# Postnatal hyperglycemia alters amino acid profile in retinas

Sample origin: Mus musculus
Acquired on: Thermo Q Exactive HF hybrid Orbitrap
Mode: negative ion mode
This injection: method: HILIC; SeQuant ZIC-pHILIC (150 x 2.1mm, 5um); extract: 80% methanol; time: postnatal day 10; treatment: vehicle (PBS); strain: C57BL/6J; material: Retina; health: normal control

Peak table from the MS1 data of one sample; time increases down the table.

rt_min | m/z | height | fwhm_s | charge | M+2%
19.18 | 260.873 | 3.5e4 | 23 | - | -
19.18 | 353.178 | 2.3e4 | 17 | - | -
19.18 | 433.144 | 1.8e4 | 21 | - | -
19.20 | 251.062 | 8.0e4 | 26 | 1 | -
19.20 | 93.018 | 4.6e4 | 7 | - | -
19.22 | 229.080 | 1.1e5 | 30 | - | -
19.22 | 114.935 | 5.8e4 | 319 | - | -
19.22 | 219.066 | 5.0e4 | 27 | 1 | -
19.22 | 419.150 | 3.0e4 | 21 | 1 | -
19.22 | 194.868 | 1.8e4 | 452 | - | -
19.24 | 169.097 | 5.6e4 | 41 | - | -
19.24 | 165.039 | 3.0e4 | 52 | - | -
19.24 | 287.029 | 2.3e4 | 31 | - | -
19.27 | 145.066 | 2.2e4 | 9 | - | -
19.27 | 91.036 | 1.9e4 | 51 | - | -
19.33 | 80.964 | 6.2e4 | 469 | - | -
19.33 | 106.040 | 6.0e4 | 5 | - | -
19.33 | 91.039 | 2.4e4 | 13 | - | -
19.36 | 98.966 | 2.2e4 | 56 | - | -
19.38 | 158.924 | 5.9e4 | 18 | - | -
19.40 | 340.840 | 4.0e4 | 18 | - | -
19.40 | 118.917 | 3.9e4 | 27 | - | -
19.49 | 93.018 | 4.5e4 | 27 | - | -
19.52 | 313.931 | 2.3e4 | 41 | - | -
19.52 | 194.939 | 1.9e4 | 32 | - | -
19.54 | 154.946 | 8.3e4 | 15 | - | -
19.58 | 124.006 | 6.2e4 | 32 | - | -
19.63 | 228.931 | 1.4e5 | 37 | - | -
19.63 | 180.957 | 1.8e4 | 37 | - | -
19.65 | 224.915 | 5.5e4 | 36 | - | -
19.65 | 334.896 | 3.1e4 | 30 | - | -
19.65 | 194.939 | 2.3e4 | 17 | - | -
19.68 | 262.907 | 4.6e4 | 34 | - | -
19.68 | 204.912 | 2.2e4 | 43 | - | -
19.68 | 195.905 | 1.8e4 | 39 | - | -
19.70 | 94.962 | 2.8e4 | 33 | - | -
19.70 | 264.908 | 2.8e4 | 35 | - | -
19.70 | 400.868 | 1.7e4 | 26 | - | -
19.72 | 93.018 | 4.8e4 | 8 | - | -
19.72 | 328.879 | 2.9e4 | 29 | - | -
